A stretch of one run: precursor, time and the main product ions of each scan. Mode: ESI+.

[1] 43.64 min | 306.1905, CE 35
96.8566|11.9,155.1636|6.8,168.9980|6.9,225.1227|6.5,242.9004|79.2,246.7800|9.4,256.2975|8.8,261.0911|50.2,265.1219|46.8,270.9465|27.6,278.0043|5.9,283.1161|17.5,288.3287|100.0,289.1431|51.7

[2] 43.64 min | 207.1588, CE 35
88.9511|23.1,106.9700|2.0,132.9315|56.8,145.0686|34.9,151.0264|100.0,163.1934|2.9,165.9914|3.3,178.9975|2.2,189.1637|9.3

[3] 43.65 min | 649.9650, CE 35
235.2271|25.3,372.1096|17.0,566.8172|23.0,590.8205|33.0,603.9123|21.6,614.2056|15.0,621.5651|32.3,631.1302|14.1,632.5505|100.0,639.2490|18.1

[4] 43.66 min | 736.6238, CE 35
238.9472|3.6,682.1113|7.1,692.0910|12.4,701.0374|10.9,717.2171|3.6,719.2863|100.0

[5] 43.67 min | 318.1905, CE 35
137.1334|26.2,154.9343|23.6,169.0694|23.2,183.1252|19.5,236.9698|52.8,243.0215|24.6,255.1869|67.3,265.2651|27.1,272.3315|65.9,273.0816|46.1,283.1143|36.5,290.0610|21.7,300.1008|100.0,301.0051|79.9

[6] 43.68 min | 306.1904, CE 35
115.1099|19.8,125.0360|17.2,143.0765|11.1,145.0331|11.4,169.1339|9.5,216.9816|15.4,230.1860|17.7,231.9176|14.9,243.0519|67.8,260.2321|17.5,260.9830|12.4,264.8185|39.0,287.9955|46.1,288.8196|100.0

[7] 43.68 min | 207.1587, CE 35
88.8792|20.8,119.0456|2.0,133.0212|40.6,144.9698|36.8,151.0590|100.0,164.9234|2.3,189.0945|9.2

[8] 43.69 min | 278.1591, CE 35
201.1954|42.2,203.9008|23.7,215.1726|54.1,219.1018|20.8,220.2055|8.9,232.1490|35.0,232.9029|15.8,234.2146|14.7,236.0760|53.9,236.9336|46.5,242.9948|35.7,248.1823|16.3,260.1333|100.0,260.9496|22.3

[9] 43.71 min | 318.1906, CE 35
123.1586|14.2,159.0694|16.5,176.9618|21.9,216.2481|14.2,255.0569|80.3,262.2089|22.6,265.0602|24.1,271.7751|21.4,272.8763|60.1,276.8639|59.0,283.0446|45.5,286.9645|21.3,300.0706|100.0,301.0018|86.3

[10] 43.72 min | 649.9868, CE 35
410.8638|34.5,560.4863|21.4,565.0876|30.5,614.1278|31.1,623.7962|45.9,632.2957|100.0

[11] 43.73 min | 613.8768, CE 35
189.1823|35.4,281.2559|18.9,287.0230|38.7,341.3011|54.5,352.1293|12.7,557.2701|17.3,569.4649|14.2,572.9105|100.0,581.3754|40.0,597.0052|32.5,604.7021|39.7

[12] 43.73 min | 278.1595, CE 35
98.9627|10.4,125.0209|9.6,169.1075|9.8,180.1515|9.1,215.0390|17.9,219.1715|14.8,232.0439|32.9,234.9590|11.5,236.1623|55.9,237.0390|45.4,242.7404|61.3,257.2363|11.8,260.1041|100.0,261.0738|27.8

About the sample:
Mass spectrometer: LTQ-FT (Thermo Fisher Scientific)
Sample: a blank or control run
Data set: LC-MS analysis of parsley
Accession: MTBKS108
